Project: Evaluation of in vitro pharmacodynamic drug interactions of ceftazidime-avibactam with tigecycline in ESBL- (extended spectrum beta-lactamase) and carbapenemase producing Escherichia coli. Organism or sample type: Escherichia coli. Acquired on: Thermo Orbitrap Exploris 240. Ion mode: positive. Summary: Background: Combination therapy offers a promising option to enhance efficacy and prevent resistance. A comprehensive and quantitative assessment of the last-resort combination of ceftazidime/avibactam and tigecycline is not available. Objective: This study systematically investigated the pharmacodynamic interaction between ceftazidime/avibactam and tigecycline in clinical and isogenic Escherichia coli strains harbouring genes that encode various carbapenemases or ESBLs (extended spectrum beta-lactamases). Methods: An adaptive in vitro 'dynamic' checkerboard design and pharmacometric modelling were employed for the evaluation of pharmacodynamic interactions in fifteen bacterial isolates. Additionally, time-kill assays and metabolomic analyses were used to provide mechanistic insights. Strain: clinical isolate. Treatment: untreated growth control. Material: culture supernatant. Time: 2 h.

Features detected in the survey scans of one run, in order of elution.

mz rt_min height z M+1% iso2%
86.096 0.03 3.0e6 - - -
104.070 0.03 1.1e6 - - -
60.044 0.06 8.6e5 - - -
106.050 0.09 5.2e5 - - -
132.102 0.12 5.7e6 - - -
90.055 0.12 2.3e6 - - -
72.081 0.12 1.9e6 - - -
132.065 0.13 1.6e6 - - -
74.060 0.13 7.8e5 - - -
130.086 0.13 7.8e5 - - -
60.044 0.15 9.2e5 - - -
118.086 0.18 2.6e6 - - -
86.096 0.20 2.9e6 - - -
150.058 0.20 2.4e6 - - -
90.055 0.21 2.3e6 - - -
104.070 0.24 1.2e6 - - -
150.058 0.26 2.5e6 - - -
130.050 0.26 1.0e6 - - -
130.086 0.26 7.5e5 - - -
106.050 0.26 6.0e5 - - -
132.102 0.27 5.3e6 - - -
118.086 0.27 2.6e6 - - -
90.055 0.27 2.3e6 - - -
147.113 0.27 8.3e5 - - -
86.096 0.29 3.0e6 - - -
72.081 0.29 1.9e6 - - -
104.070 0.37 1.1e6 - - -
72.081 0.38 1.9e6 - - -
130.086 0.38 7.1e5 - - -
118.086 0.40 2.6e6 - - -
74.060 0.40 7.3e5 - - -
106.050 0.41 5.2e5 - - -
132.102 0.43 5.0e6 - - -
118.086 0.44 2.7e6 - - -
120.081 0.46 1.1e6 - - -
130.050 0.47 1.0e6 - - -
120.081 0.51 1.1e6 - - -
74.060 0.51 7.0e5 - - -
90.055 0.52 2.1e6 - - -
86.096 0.55 3.0e6 - - -
130.050 0.58 9.9e5 - - -
72.081 0.61 1.9e6 - - -
106.050 0.61 5.1e5 - - -
90.055 0.63 2.2e6 - - -
130.050 0.63 9.8e5 - - -
132.065 0.66 1.7e6 - - -
708.510 0.69 1.1e6 1 49 16
60.044 0.69 9.7e5 - - -
628.194 0.71 1.3e6 1 53 33
371.101 0.71 1.1e6 1 21 -
702.213 0.71 8.1e5 1 59 43
554.175 0.71 6.8e5 1 47 26
106.050 0.71 5.5e5 - - -
485.289 0.72 4.4e6 1 34 11
338.342 0.72 4.1e6 1 24 3
502.316 0.72 3.0e6 1 32 -
228.196 0.72 2.5e6 1 14 -
226.180 0.72 1.6e6 1 17 -
406.243 0.72 1.5e6 1 21 -
556.441 0.72 1.3e6 1 26 -
644.494 0.72 8.2e5 1 34 -
685.435 0.72 7.3e5 1 40 12
244.191 0.72 7.1e5 - - -
540.446 0.72 6.4e5 1 20 -
496.420 0.72 5.7e5 1 40 -
209.153 0.72 5.3e5 - - -
452.394 0.72 5.3e5 1 26 -
257.138 0.74 1.8e6 1 13 -
269.138 0.74 1.5e6 1 17 -
512.415 0.74 1.5e6 1 26 -
468.389 0.74 1.4e6 1 27 -
424.363 0.74 1.4e6 1 27 -
504.323 0.74 1.2e6 1 28 -
243.101 0.74 1.2e6 1 14 -
229.143 0.74 9.9e5 - - -
317.159 0.74 9.5e5 - - -
241.143 0.74 9.3e5 - - -
600.468 0.74 8.8e5 1 34 -
380.337 0.74 7.9e5 1 20 -
475.297 0.74 7.1e5 1 32 -
306.191 0.74 7.1e5 - - -
322.201 0.74 7.1e5 - - -
301.164 0.74 6.8e5 - - -
169.122 0.74 6.5e5 - - -
363.310 0.74 6.0e5 1 22 -
319.284 0.74 5.6e5 - - -
680.479 0.75 5.9e6 1 46 12
415.211 0.75 5.5e6 1 27 -
536.165 0.75 2.9e6 1 39 24
275.128 0.75 2.0e6 1 17 -
268.227 0.75 2.0e6 1 18 -
432.238 0.75 1.5e6 - - -
257.117 0.75 9.4e5 - - -
610.183 0.75 6.8e5 - - -
229.122 0.75 6.6e5 - - -
334.186 0.75 6.2e5 - - -
291.123 0.75 5.3e5 - - -
329.136 0.75 5.1e5 - - -
320.170 0.77 4.0e6 1 17 -
387.193 0.77 3.7e6 1 21 -
271.118 0.77 2.3e6 1 17 -
280.263 0.77 2.1e6 1 18 -
303.144 0.77 1.8e6 1 19 22
307.154 0.77 1.8e6 1 21 -
325.126 0.77 6.5e5 - - -
336.251 0.77 5.6e5 - - -
334.235 0.77 5.4e5 - - -
294.243 0.78 2.0e6 1 16 -
298.274 0.78 1.8e6 1 20 -
313.248 0.78 1.7e6 - - -
292.227 0.78 1.2e6 - - -
312.253 0.78 1.2e6 1 15 -
310.238 0.78 1.0e6 1 23 -
316.284 0.78 1.0e6 - - -
252.232 0.78 7.7e5 - - -
338.266 0.78 5.1e5 - - -
322.158 0.78 5.0e5 - - -
296.258 0.80 3.0e6 1 19 -
299.233 0.80 2.5e6 1 17 -
333.217 0.80 1.6e6 1 23 -
347.233 0.80 1.5e6 1 24 -
344.243 0.80 9.3e5 - - -
314.269 0.80 9.2e5 1 22 -
309.227 0.80 7.2e5 - - -
384.286 0.80 5.4e5 - - -
343.223 0.80 5.2e5 - - -
304.300 0.81 6.5e6 1 22 -
327.191 0.81 2.2e6 - - -
278.248 0.81 7.1e5 - - -
315.191 0.81 6.3e5 - - -
328.248 0.81 6.2e5 - - -
270.243 0.81 5.3e5 - - -
227.175 0.83 6.2e6 1 12 -
356.254 0.83 5.7e6 - - -
368.254 0.83 3.7e6 - - -
315.228 0.83 3.4e6 - - -
305.186 0.83 3.4e6 - - -
453.307 0.83 3.1e6 - - -
354.239 0.83 3.0e6 1 14 -
297.217 0.83 2.9e6 - - -
158.117 0.83 2.6e6 - - -
312.175 0.83 1.9e6 - - -
301.212 0.83 1.8e6 - - -
261.160 0.83 1.8e6 - - -
369.384 0.83 1.7e6 - - -
331.201 0.83 1.7e6 - - -
358.368 0.83 1.3e6 - - -
181.133 0.83 1.3e6 - - -
402.238 0.83 1.1e6 - - -
352.223 0.83 1.0e6 - - -
420.249 0.83 9.0e5 - - -
270.315 0.83 8.6e5 - - -
489.307 0.84 4.7e6 - - -
213.160 0.84 4.5e6 1 13 -
392.254 0.84 4.0e6 - - -
505.302 0.84 2.4e6 - - -
552.339 0.84 2.0e6 - - -
346.261 0.84 1.7e6 - - -
287.196 0.84 1.1e6 - - -
402.223 0.84 9.4e5 1 18 -
381.214 0.84 9.2e5 - - -
358.233 0.84 9.2e5 - - -
386.228 0.84 8.7e5 - - -
359.181 0.84 8.1e5 - - -
425.276 0.84 7.5e5 - - -
378.238 0.84 6.6e5 - - -
245.128 0.86 6.5e6 - - -
257.186 0.86 2.9e6 1 26 -
498.303 0.86 1.6e6 - - -
429.271 0.86 1.4e6 1 18 -
489.237 0.86 1.3e6 - - -
553.801 0.86 1.1e6 - - -
553.334 0.86 1.0e6 - - -
442.266 0.86 9.7e5 - - -
582.325 0.86 9.4e5 - - -
417.217 0.86 8.2e5 - - -
879.455 0.86 7.6e5 - - -
529.298 0.86 6.1e5 - - -
344.228 0.86 5.2e5 - - -
511.287 0.88 9.5e5 - - -
561.798 0.88 7.5e5 - - -
376.255 0.89 9.4e5 - - -
303.214 0.91 1.4e6 - - -
527.282 0.91 8.6e5 1 33 -
571.417 0.91 5.9e5 - - -
243.170 0.91 5.6e5 - - -
118.086 0.92 4.7e6 - - -
497.271 0.92 2.7e6 1 25 -
374.228 0.92 1.9e6 - - -
411.260 0.92 1.9e6 - - -
364.184 0.92 1.3e6 1 17 -
261.127 0.92 9.4e5 - - -
519.253 0.92 5.7e5 - - -
437.237 0.92 5.0e5 - - -
463.289 0.94 2.9e6 1 22 -
213.123 0.94 1.4e6 - - -
371.229 0.94 1.1e6 - - -
440.250 0.94 8.5e5 - - -
433.243 0.94 6.6e5 - - -
397.244 0.94 5.9e5 - - -
415.255 0.95 3.6e6 1 22 -
227.139 0.95 2.8e6 1 13 -
255.170 0.95 2.6e6 1 12 -
479.263 0.95 1.8e6 1 23 -
261.123 0.95 1.7e6 1 16 -
270.192 0.95 1.4e6 - - -
120.081 0.95 1.2e6 - - -
360.192 0.95 1.2e6 1 24 -
324.192 0.95 1.1e6 - - -
291.170 0.95 9.5e5 - - -
328.187 0.95 8.7e5 - - -
378.213 0.95 8.6e5 - - -
321.181 0.95 8.6e5 - - -
166.086 0.97 4.6e6 - - -
376.186 0.97 2.7e6 1 22 -
485.260 0.97 2.4e6 - - -
479.297 0.97 2.2e6 - - -
584.328 0.97 1.9e6 - - -
259.165 0.97 1.4e6 - - -
340.186 0.97 1.3e6 - - -
360.159 0.97 1.1e6 - - -
449.273 0.97 9.1e5 1 27 -
225.123 0.97 8.9e5 - - -
201.123 0.97 7.8e5 - - -
243.149 0.97 6.2e5 - - -
380.158 0.97 6.2e5 - - -
151.123 0.97 5.2e5 - - -
272.160 0.97 5.1e5 - - -
366.236 0.98 5.6e6 1 22 -
782.537 0.98 3.3e6 - - -
660.473 0.98 1.4e6 - - -
428.295 0.98 1.3e6 - - -
147.113 0.98 1.1e6 - - -
584.365 0.98 5.4e5 - - -
683.469 1.00 3.5e6 1 55 -
382.210 1.00 3.4e6 1 20 8
360.213 1.00 2.7e6 - - -
376.223 1.00 2.3e6 - - -
709.483 1.00 2.3e6 1 47 -
471.245 1.00 2.2e6 - - -
364.220 1.00 1.9e6 1 21 -
780.522 1.00 1.5e6 1 36 -
754.506 1.00 1.4e6 1 53 -
346.261 1.00 1.4e6 - - -
707.467 1.00 1.3e6 1 40 -
247.111 1.00 1.1e6 - - -
380.194 1.00 1.1e6 - - -
316.129 1.00 1.1e6 - - -
412.223 1.00 1.0e6 - - -
588.342 1.00 8.4e5 - - -
585.433 1.00 6.9e5 - - -
620.364 1.00 6.7e5 - - -
586.327 1.00 6.6e5 - - -
675.464 1.00 6.3e5 1 45 -
570.349 1.00 5.9e5 - - -
719.469 1.00 5.8e5 - - -
804.519 1.00 5.2e5 - - -
669.454 1.01 6.3e6 1 36 -
588.432 1.01 5.4e6 1 26 5
289.154 1.01 3.9e6 1 10 -
586.380 1.01 3.2e6 1 23 -
330.238 1.01 2.7e6 1 19 -
181.097 1.01 2.6e6 1 13 78
199.180 1.01 2.4e6 1 17 -
461.273 1.01 2.3e6 1 25 -
489.274 1.01 2.1e6 1 29 -
505.302 1.01 1.3e6 1 25 -
185.165 1.01 1.2e6 - - -
511.332 1.01 1.2e6 - - -
445.302 1.01 1.1e6 - - -
183.149 1.01 1.1e6 - - -
477.247 1.01 1.0e6 1 30 -
246.183 1.01 1.0e6 - - -
492.290 1.01 9.9e5 - - -
766.506 1.01 9.7e5 1 53 -
408.249 1.01 9.4e5 - - -
295.111 1.01 9.2e5 - - -
740.491 1.01 9.2e5 - - -
337.223 1.01 8.2e5 - - -
169.097 1.01 7.7e5 - - -
183.113 1.01 7.4e5 - - -
435.257 1.01 6.8e5 - - -
691.436 1.01 6.4e5 - - -
329.220 1.01 5.3e5 - - -
169.133 1.01 5.0e5 - - -
199.108 1.03 4.2e6 1 9 -
655.438 1.03 3.6e6 1 36 -
657.454 1.03 3.3e6 1 40 -
659.470 1.03 3.1e6 - - -
394.233 1.03 2.8e6 1 21 -
350.205 1.03 2.1e6 1 19 -
560.401 1.03 2.1e6 1 37 -
318.202 1.03 1.8e6 1 14 -
693.451 1.03 1.5e6 1 32 -
532.310 1.03 1.4e6 1 29 -
572.401 1.03 1.3e6 - - -
366.179 1.03 1.3e6 - - -
210.135 1.03 1.0e6 - - -
548.284 1.03 7.5e5 - - -
622.416 1.03 7.4e5 - - -
268.129 1.03 7.3e5 - - -
228.416 1.03 7.0e5 - - -
313.154 1.03 5.7e5 - - -
572.311 1.03 5.4e5 - - -
339.166 1.03 5.1e5 - - -
460.263 1.03 5.0e5 - - -
480.301 1.03 5.0e5 - - -
326.207 1.04 4.7e6 1 16 -
314.207 1.04 4.5e6 1 16 -
643.438 1.04 4.3e6 1 31 -
72.081 1.04 2.5e6 - - -
199.144 1.04 2.3e6 - - -
631.438 1.04 1.4e6 1 31 -
681.451 1.04 1.4e6 1 34 -
171.149 1.04 1.2e6 - - -
515.327 1.04 9.3e5 - - -
653.421 1.04 9.1e5 1 26 -
665.420 1.04 7.8e5 1 36 -
679.436 1.04 7.1e5 1 44 -
629.423 1.04 6.8e5 - - -
536.305 1.04 6.4e5 - - -
414.235 1.04 6.3e5 - - -
641.423 1.04 6.2e5 1 46 -
677.421 1.04 5.9e5 - - -
659.433 1.04 5.8e5 1 35 -
574.417 1.04 5.5e5 - - -
332.218 1.06 3.9e6 1 16 -
242.186 1.06 3.5e6 1 15 -
338.205 1.06 2.8e6 1 16 -
354.179 1.06 1.7e6 - - -
336.192 1.06 1.7e6 1 25 -
263.142 1.06 1.0e6 - - -
74.060 1.06 8.4e5 - - -
361.216 1.06 5.3e5 - - -
302.207 1.06 5.2e5 - - -
350.174 1.08 5.9e5 - - -
120.081 1.09 1.4e6 - - -
544.370 1.09 8.1e5 - - -
172.097 1.14 5.2e5 - - -
104.070 1.16 1.3e6 - - -
154.086 1.17 2.6e6 - - -
155.081 1.20 1.5e6 1 9 -
166.086 1.22 4.2e6 - - -
90.055 1.22 2.4e6 - - -
120.081 1.26 1.1e6 - - -
166.086 1.32 3.7e6 - - -
594.397 1.37 5.5e5 - - -
154.086 1.40 4.6e6 - - -
354.238 1.42 1.1e6 - - -
347.233 1.42 5.8e5 - - -
315.227 1.43 1.2e6 1 18 -
120.081 1.43 1.1e6 - - -
340.223 1.45 5.7e6 1 18 -
304.300 1.45 3.4e6 1 24 -
370.270 1.45 3.1e6 1 20 -
341.207 1.45 8.4e5 - - -
380.254 1.45 6.2e5 - - -
362.205 1.45 5.9e5 - - -
378.179 1.45 5.1e5 - - -
332.331 1.46 6.9e6 - - -
297.217 1.46 1.7e6 1 14 -
301.212 1.48 3.2e6 1 16 -
252.147 1.48 7.9e5 - - -
283.201 1.48 5.9e5 - - -
400.281 1.48 5.2e5 - - -
154.086 1.49 5.5e6 1 9 -
327.191 1.49 1.2e6 1 20 -
398.228 1.49 5.5e5 - - -
356.254 1.51 3.8e6 1 18 -
195.113 1.51 2.1e6 - - -
313.154 1.51 5.9e5 - - -
344.244 1.51 5.2e5 - - -
144.102 1.53 4.2e6 - - -
325.175 1.53 2.3e6 - - -
333.334 1.53 1.9e6 1 13 -
467.322 1.53 1.8e6 1 22 -
365.186 1.53 1.6e6 - - -
386.265 1.53 1.0e6 - - -
112.112 1.53 6.7e5 - - -
368.254 1.54 4.9e6 1 23 -
331.201 1.54 3.8e6 1 22 -
287.196 1.54 3.6e6 1 17 -
335.196 1.54 6.7e5 - - -
239.149 1.54 5.4e5 - - -
172.043 1.56 5.7e6 - - -
192.102 1.56 5.5e6 - - -
213.123 1.56 5.2e6 - - -
261.123 1.56 4.7e6 1 17 -
243.170 1.56 3.9e6 - - -
323.142 1.56 2.2e6 - - -
202.086 1.56 2.0e6 - - -
311.160 1.56 1.9e6 - - -
453.307 1.56 1.8e6 1 18 -
363.228 1.56 1.8e6 1 21 -
294.181 1.56 1.7e6 - - -
359.160 1.56 1.4e6 - - -
397.212 1.56 1.3e6 - - -
181.133 1.56 1.2e6 - - -
402.238 1.56 1.1e6 - - -
370.233 1.56 1.1e6 - - -
